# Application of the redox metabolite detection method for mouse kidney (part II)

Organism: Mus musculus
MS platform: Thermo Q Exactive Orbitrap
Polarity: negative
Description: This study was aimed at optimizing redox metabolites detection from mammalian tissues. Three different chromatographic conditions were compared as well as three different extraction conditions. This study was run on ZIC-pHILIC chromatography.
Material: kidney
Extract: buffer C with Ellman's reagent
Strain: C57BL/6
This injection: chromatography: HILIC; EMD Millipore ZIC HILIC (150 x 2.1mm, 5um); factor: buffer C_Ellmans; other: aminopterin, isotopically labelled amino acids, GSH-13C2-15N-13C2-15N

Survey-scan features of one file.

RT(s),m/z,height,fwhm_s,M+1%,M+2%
540,318.096,6.8e7,16,10,3
540,171.007,4.7e7,16,4,-
540,865.268,1.4e6,12,-,-
540,328.117,1.1e6,13,-,-
540,175.040,1.0e6,9,-,-
540,165.019,9.4e5,181,-,-
541,256.095,9.6e6,14,-,-
541,428.110,2.4e6,12,-,-
543,432.128,4.3e7,12,15,3
543,381.111,1.1e7,12,12,-
543,608.160,9.6e6,10,24,5
543,557.144,5.2e6,12,23,4
543,394.965,1.4e6,5,-,-
543,175.017,1.4e7,10,-,-
543,113.024,3.3e6,34,-,-
543,175.037,2.8e6,20,-,-
543,175.009,2.0e6,12,-,-
543,99.009,1.1e6,32,-,-
544,87.009,5.4e6,19,-,-
544,71.014,3.0e6,42,-,-
544,112.988,1.4e6,23,-,-
546,175.025,2.1e9,20,7,1
546,351.057,1.0e8,19,15,3
546,346.056,4.5e7,14,11,2
546,115.004,3.3e7,19,5,-
546,522.088,1.6e7,12,17,-
546,174.017,1.0e7,29,-,-
546,301.043,4.8e6,16,-,-
546,373.039,3.7e6,20,-,-
546,603.159,2.0e6,9,-,-
546,350.050,1.4e6,13,-,-
546,111.009,1.2e6,50,-,-
547,471.071,5.1e6,12,13,-
547,302.035,2.6e6,15,-,-
549,175.041,1.7e6,13,-,-
549,125.006,1.1e6,13,-,-
550,300.040,5.3e7,14,-,-
550,249.022,5.3e6,13,1,12
550,174.999,1.7e6,4,-,-
552,124.007,1.2e8,20,2,5
552,359.043,1.9e7,15,14,-
552,358.047,4.3e6,15,-,-
552,127.004,1.7e6,20,-,-
552,302.044,1.0e6,13,-,-
552,79.957,9.1e5,16,-,-
553,322.022,2.1e6,19,-,-
553,406.009,1.8e6,10,-,-
553,456.087,1.3e6,19,-,-
554,113.024,1.5e6,7,-,-
554,271.004,1.3e6,14,-,-
556,394.965,1.2e6,3,-,-
556,838.140,1.9e6,15,36,-
557,145.062,1.1e7,18,5,-
557,375.038,1.4e6,10,17,-
557,99.009,1.0e6,13,-,-
559,662.104,8.4e6,14,25,5
559,540.053,3.5e6,12,20,-
559,787.121,1.2e6,13,-,-
562,146.046,3.0e6,7,-,-
562,385.063,2.1e6,44,16,5
566,331.072,1.7e7,32,12,1
566,394.965,5.4e6,3,17,7
566,318.096,4.9e6,3,10,2
566,195.051,2.8e6,13,5,-
566,145.014,2.2e6,19,-,-
566,277.943,2.2e6,31,-,-
566,197.007,2.0e6,39,-,-
566,173.009,1.3e6,40,-,-
566,100.986,1.3e6,55,-,-
566,272.089,1.0e6,10,10,-
566,257.981,9.8e5,3,-,-
574,102.056,1.1e6,6,-,-
578,168.028,1.9e6,16,7,4
578,110.985,1.1e6,15,-,-
580,315.081,1.4e6,10,14,3
581,174.041,3.9e6,13,8,-
582,146.046,7.8e7,15,6,1
582,128.035,5.3e6,13,-,-
585,214.049,3.3e7,15,6,1
585,96.970,1.8e6,6,-,-
585,74.025,1.5e6,9,-,-
587,116.929,1.0e6,19,-,-
590,503.055,1.2e7,14,19,8
590,153.997,7.9e6,16,6,4
590,304.061,7.3e6,13,9,4
590,558.066,2.7e6,14,16,-
590,381.543,2.3e6,13,30,-
590,251.024,1.1e6,13,18,-
591,132.030,2.2e7,15,4,1
591,244.059,4.9e6,13,7,2
591,481.040,3.6e6,13,34,-
591,96.970,3.1e6,10,-,-
591,182.059,3.1e6,13,5,-
591,320.357,1.5e6,12,29,-
593,111.009,1.0e6,19,-,-
597,171.006,2.0e7,15,3,-
597,111.009,1.8e6,4,-,-
598,381.044,1.5e6,12,-,-
599,363.034,4.3e6,12,11,-
599,116.929,1.6e6,19,-,-
600,229.012,2.2e6,13,5,-
601,426.023,7.0e6,12,-,-
602,130.023,1.1e6,12,-,-
604,290.945,1.5e6,15,11,6
604,228.945,1.2e6,16,-,-
605,117.019,1.6e7,14,4,1
607,87.009,5.9e6,15,-,-
607,323.029,4.5e6,13,10,3
607,409.043,3.6e6,21,14,5
607,427.054,1.5e6,18,13,-
607,298.070,1.4e6,12,10,-
608,391.033,2.4e6,22,14,-
609,606.075,4.1e6,14,20,5
609,408.047,9.3e5,21,-,-
610,487.100,1.5e6,13,17,-
610,274.104,1.3e6,13,10,-
611,191.020,4.3e7,30,7,1
611,147.030,3.3e7,28,6,1
611,129.019,2.3e7,30,6,1
611,209.030,8.9e6,26,7,2
611,383.047,6.9e6,25,13,-
611,401.058,6.8e6,22,13,4
611,111.009,3.0e6,17,6,-
611,419.068,2.7e6,19,15,4
611,165.041,2.2e6,31,-,-
611,99.009,2.2e6,21,7,-
611,361.018,1.7e6,11,15,4
611,302.534,1.5e6,14,23,-
611,85.030,1.5e6,28,4,-
611,145.014,1.4e6,11,7,-
611,152.981,9.1e5,28,-,-
617,460.115,1.1e6,16,18,3
618,163.025,1.7e6,20,-,-
618,75.009,9.6e5,20,-,-
624,347.040,7.9e6,13,11,2
631,96.970,9.4e6,7,-,-
631,229.012,1.1e6,15,5,-
633,140.012,1.4e7,15,2,1
633,135.030,3.4e6,11,-,-
633,105.019,3.3e6,15,3,-
633,193.035,2.1e6,24,7,-
634,260.125,9.9e5,14,12,-
635,237.989,2.4e6,12,2,2
637,133.014,2.0e7,15,4,1
637,194.947,1.0e7,11,-,-
637,176.936,5.2e6,13,-,-
637,78.959,3.4e6,15,-,-
637,292.923,2.0e6,10,-,-
637,115.004,1.7e6,13,5,-
637,259.022,1.3e6,13,8,-
637,254.913,9.7e5,12,-,-
639,314.905,1.2e6,15,-,-
639,261.948,1.1e6,15,6,-
639,412.883,9.5e5,13,-,-
644,136.033,3.1e6,9,-,-
646,78.959,1.8e6,9,-,-
646,157.123,1.0e6,321,-,-
650,289.033,1.2e6,14,7,1
652,135.030,1.0e8,22,5,1
652,423.023,3.9e7,16,13,4
652,207.015,3.5e7,22,7,2
652,179.056,2.5e7,17,6,1
652,422.027,9.5e6,16,-,-
652,415.037,2.1e6,17,13,-
652,445.053,1.8e6,13,12,6
653,228.996,1.0e6,23,7,-
654,387.118,1.8e6,12,13,3
661,565.049,2.4e6,14,18,-
670,362.051,8.9e6,13,11,2
670,356.099,3.1e6,14,15,3
674,184.986,1.9e6,24,4,-
674,742.072,1.1e6,15,31,-
677,259.022,1.1e6,14,8,-
679,425.081,1.2e6,13,17,10
683,275.088,3.3e6,12,10,1
683,129.019,1.2e6,24,-,-
685,241.060,8.3e6,17,6,-
689,146.046,1.6e6,11,7,-
691,309.088,1.0e6,12,10,6
693,88.988,5.8e6,9,-,-
693,209.030,1.2e6,41,7,-
693,165.041,1.2e6,41,-,-
698,210.972,1.0e6,22,-,-
702,254.982,1.8e6,21,9,5
702,288.950,1.4e6,19,-,-
704,96.960,1.0e6,7,-,-
713,96.960,4.2e6,13,-,-
713,106.996,1.4e6,17,-,-
713,186.004,1.1e6,20,7,-
715,129.019,1.2e6,28,-,-
717,191.020,6.8e6,17,7,1
724,175.025,9.8e6,17,6,2
724,157.014,1.1e6,9,8,-
728,197.987,1.3e8,26,7,5
728,153.997,9.6e6,26,6,-
728,94.981,5.6e6,50,-,-
728,152.989,3.2e6,24,-,-
728,106.996,2.9e6,17,9,-
728,123.999,1.8e6,24,-,-
737,143.108,9.6e5,50,-,-
